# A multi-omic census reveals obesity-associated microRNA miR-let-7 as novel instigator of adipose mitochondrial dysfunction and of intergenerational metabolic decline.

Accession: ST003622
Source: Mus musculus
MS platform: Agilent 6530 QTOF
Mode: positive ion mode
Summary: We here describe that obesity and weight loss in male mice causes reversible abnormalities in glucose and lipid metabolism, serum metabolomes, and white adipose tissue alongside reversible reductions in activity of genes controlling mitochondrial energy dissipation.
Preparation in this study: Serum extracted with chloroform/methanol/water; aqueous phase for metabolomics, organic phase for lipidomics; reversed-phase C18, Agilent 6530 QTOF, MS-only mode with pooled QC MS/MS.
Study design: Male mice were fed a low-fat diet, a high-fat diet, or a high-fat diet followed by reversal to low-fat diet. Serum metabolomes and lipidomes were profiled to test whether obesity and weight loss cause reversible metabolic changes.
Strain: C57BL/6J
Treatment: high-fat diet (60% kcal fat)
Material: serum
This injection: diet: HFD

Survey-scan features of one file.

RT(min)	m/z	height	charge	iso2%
9.57	275.914	1.4e3	-	-
9.57	169.048	8.4e2	-	-
9.58	110.009	2.8e3	-	-
9.58	151.035	2.8e3	-	-
9.58	232.892	1.6e3	-	-
9.58	190.977	9.5e2	-	-
9.58	224.988	8.3e2	-	-
9.58	234.884	7.3e2	-	-
9.58	127.980	7.0e2	-	-
9.59	173.078	9.0e2	-	-
9.59	352.336	8.8e2	1	-
9.59	152.036	8.3e2	-	-
9.60	255.943	1.5e3	-	-
9.60	250.861	8.9e2	-	-
9.60	82.023	8.8e2	-	-
9.60	145.112	6.9e2	-	-
9.61	214.918	1.3e3	-	-
9.61	118.086	1.3e3	-	-
9.61	270.165	8.7e2	-	-
9.61	289.891	2.5e3	-	-
9.61	248.863	8.2e2	-	-
9.61	224.992	6.9e2	-	-
9.62	140.961	2.9e3	-	-
9.62	272.915	7.5e2	-	-
9.62	121.170	6.9e2	-	-
9.63	230.890	2.9e3	-	-
9.63	89.009	1.4e3	-	-
9.63	133.973	1.2e3	-	-
9.63	376.820	8.6e2	-	-
9.63	330.913	7.8e2	-	-
9.64	142.056	1.8e3	-	-
9.64	181.988	1.4e3	-	-
9.64	91.006	1.3e3	-	-
9.64	288.897	1.1e3	-	-
9.64	272.910	8.6e2	-	-
9.65	110.017	2.4e3	-	-
9.65	153.956	8.8e2	-	-
9.65	190.978	8.6e2	-	-
9.65	285.898	1.1e3	-	-
9.65	417.846	8.3e2	-	-
9.66	286.892	1.1e3	-	-
9.66	95.971	8.0e2	-	-
9.67	145.975	1.3e3	-	-
9.67	183.134	8.9e2	-	-
9.68	56.943	1.6e3	-	-
9.68	149.952	1.6e3	-	-
9.68	192.977	6.9e2	-	-
9.69	304.892	1.1e3	-	-
9.69	359.820	7.0e2	-	-
9.70	151.951	7.4e2	-	-
9.70	114.067	1.6e3	-	-
9.71	246.863	4.2e3	-	-
9.71	139.964	3.8e3	-	-
9.71	318.794	8.0e2	-	-
9.71	180.990	2.5e3	-	-
9.71	363.793	7.0e2	-	-
9.72	328.914	1.8e3	-	-
9.72	295.888	8.6e2	-	-
9.72	159.967	2.2e3	-	-
9.73	183.989	3.7e3	-	-
9.73	89.583	1.5e3	-	-
9.73	95.964	1.1e3	-	-
9.73	133.970	8.4e2	-	-
9.73	149.986	2.9e3	-	-
9.73	183.090	1.6e3	-	-
9.73	100.933	1.2e3	-	-
9.73	200.995	1.1e3	-	-
9.73	299.905	8.9e2	-	-
9.74	89.610	8.4e2	-	-
9.74	363.788	7.9e2	-	-
9.74	272.912	7.5e2	-	-
9.74	259.891	7.1e2	-	-
9.75	90.009	3.4e3	-	-
9.75	100.937	1.1e3	-	-
9.76	129.936	7.2e2	-	-
9.76	277.861	3.0e3	-	-
9.76	318.886	1.6e3	-	-
9.76	170.961	1.5e3	-	-
9.76	279.858	1.2e3	-	-
9.76	310.854	9.0e2	-	-
9.76	175.954	7.6e2	-	-
9.76	118.910	6.9e2	-	-
9.77	90.903	1.5e3	-	-
9.77	279.861	1.0e3	-	-
9.77	176.955	8.2e2	-	-
9.77	320.887	7.7e2	-	-
9.77	106.087	7.7e2	-	-
9.77	190.975	7.2e2	-	-
9.77	121.170	8.4e2	-	-
9.77	91.007	7.9e2	-	-
9.77	120.969	7.1e2	-	-
9.77	320.880	7.0e2	-	-
9.78	109.946	2.0e3	-	-
9.78	294.864	8.0e2	-	-
9.78	924.014	7.3e2	-	-
9.78	149.951	8.8e2	-	-
9.79	299.915	1.1e3	-	-
9.79	127.458	8.1e2	-	-
9.80	200.990	1.3e3	-	-
9.80	105.954	1.2e3	-	-
